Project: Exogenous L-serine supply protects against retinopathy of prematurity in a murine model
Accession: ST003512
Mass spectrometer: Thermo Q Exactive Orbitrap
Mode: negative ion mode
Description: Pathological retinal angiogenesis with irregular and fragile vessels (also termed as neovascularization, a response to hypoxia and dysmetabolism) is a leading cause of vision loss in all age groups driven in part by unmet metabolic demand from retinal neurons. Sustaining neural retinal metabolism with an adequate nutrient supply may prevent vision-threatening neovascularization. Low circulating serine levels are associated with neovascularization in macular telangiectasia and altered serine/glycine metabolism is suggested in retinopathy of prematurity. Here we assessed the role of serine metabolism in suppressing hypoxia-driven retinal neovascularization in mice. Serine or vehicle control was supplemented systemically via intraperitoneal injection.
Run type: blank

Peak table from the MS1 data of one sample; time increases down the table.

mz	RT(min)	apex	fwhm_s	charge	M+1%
566.717	16.62	8.9e3	16	-	-
69.927	16.62	8.8e3	18	-	-
740.669	16.62	8.6e3	7	-	-
550.799	16.62	8.6e3	9	-	-
575.431	16.62	8.2e3	8	-	-
396.796	16.62	8.0e3	31	-	-
78.396	16.62	7.5e3	7	-	-
135.030	16.62	6.8e3	23	-	-
338.821	16.62	6.3e3	27	-	-
84.797	16.62	6.0e3	32	-	-
88.429	16.62	5.9e3	9	-	-
906.234	16.62	5.9e3	20	-	-
828.622	16.62	5.7e3	12	-	-
318.872	16.64	3.5e4	7	-	-
420.841	16.64	3.3e4	9	-	-
98.955	16.64	3.0e4	19	-	-
426.941	16.64	2.5e4	8	-	-
396.834	16.64	2.3e4	9	-	-
84.008	16.64	2.0e4	25	-	-
342.864	16.64	1.8e4	9	-	-
274.871	16.64	1.6e4	13	-	-
474.811	16.64	1.6e4	9	-	-
299.857	16.64	1.5e4	8	-	-
78.396	16.64	1.5e4	7	-	-
280.846	16.64	1.4e4	12	-	-
294.992	16.64	1.4e4	19	-	-
337.183	16.64	1.3e4	12	-	-
209.029	16.64	1.3e4	23	-	-
560.710	16.64	1.2e4	9	-	-
173.008	16.64	1.2e4	25	-	-
220.880	16.64	1.2e4	9	-	-
338.815	16.64	1.1e4	7	-	-
454.812	16.64	1.1e4	12	-	-
436.892	16.64	1.0e4	8	-	-
406.881	16.64	9.9e3	12	-	-
462.367	16.64	9.8e3	12	-	-
88.501	16.64	9.6e3	19	-	-
175.935	16.64	9.4e3	7	-	-
185.908	16.64	9.4e3	18	-	-
400.871	16.64	9.4e3	8	-	-
